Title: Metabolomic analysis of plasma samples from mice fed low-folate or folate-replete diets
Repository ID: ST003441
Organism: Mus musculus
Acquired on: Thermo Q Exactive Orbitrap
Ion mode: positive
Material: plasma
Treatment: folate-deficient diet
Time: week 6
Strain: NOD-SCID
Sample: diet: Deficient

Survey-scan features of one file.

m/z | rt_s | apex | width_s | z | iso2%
1091.532 | 1647 | 1.5e5 | 4 | 2 | -
1089.281 | 1647 | 1.3e5 | 1 | - | -
1074.693 | 1648 | 9.7e4 | 2 | - | -
1089.907 | 1648 | 9.2e4 | 4 | - | -
1086.192 | 1648 | 9.1e4 | 4 | - | -
1089.780 | 1648 | 1.8e5 | 3 | - | -
1089.407 | 1648 | 1.6e5 | 8 | - | -
1098.757 | 1650 | 9.3e4 | 3 | - | -
1093.510 | 1650 | 1.2e5 | 2 | - | -
1063.638 | 1650 | 9.8e4 | 3 | - | -
1043.875 | 1650 | 9.9e4 | 2 | - | -
1091.154 | 1651 | 9.9e4 | 2 | - | -
1089.654 | 1651 | 1.5e5 | 2 | - | -
1070.745 | 1651 | 1.3e5 | 3 | - | -
1080.512 | 1651 | 1.4e5 | 3 | - | -
1090.636 | 1652 | 1.5e5 | 2 | - | -
1084.949 | 1652 | 9.6e4 | 5 | - | -
1092.283 | 1652 | 1.0e5 | 9 | - | -
1079.050 | 1652 | 1.1e5 | 2 | - | -
1089.283 | 1653 | 1.3e5 | 6 | 2 | -
1061.713 | 1653 | 1.3e5 | 2 | - | -
1088.909 | 1653 | 9.3e4 | 2 | - | -
1089.526 | 1653 | 1.6e5 | 1 | - | -
1091.408 | 1653 | 1.3e5 | 4 | - | -
1077.705 | 1653 | 9.3e4 | 1 | - | -
1097.466 | 1653 | 9.1e4 | 2 | 2 | -
1092.154 | 1654 | 1.3e5 | 1 | - | -
1064.281 | 1654 | 9.0e4 | 3 | - | -
1091.783 | 1654 | 1.7e5 | 6 | - | -
1061.917 | 1654 | 1.1e5 | 4 | - | -
1050.673 | 1654 | 9.2e4 | 3 | - | -
1066.024 | 1655 | 1.1e5 | 2 | - | -
1077.550 | 1655 | 1.0e5 | 2 | - | -
1037.536 | 1655 | 9.5e4 | 2 | - | -
1062.055 | 1655 | 9.4e4 | 3 | - | -
1035.056 | 1655 | 9.2e4 | 2 | - | -
1067.765 | 1655 | 8.9e4 | 3 | - | -
1044.793 | 1655 | 1.0e5 | 2 | - | -
1042.148 | 1656 | 1.2e5 | 2 | - | -
1035.164 | 1656 | 9.4e4 | 3 | - | -
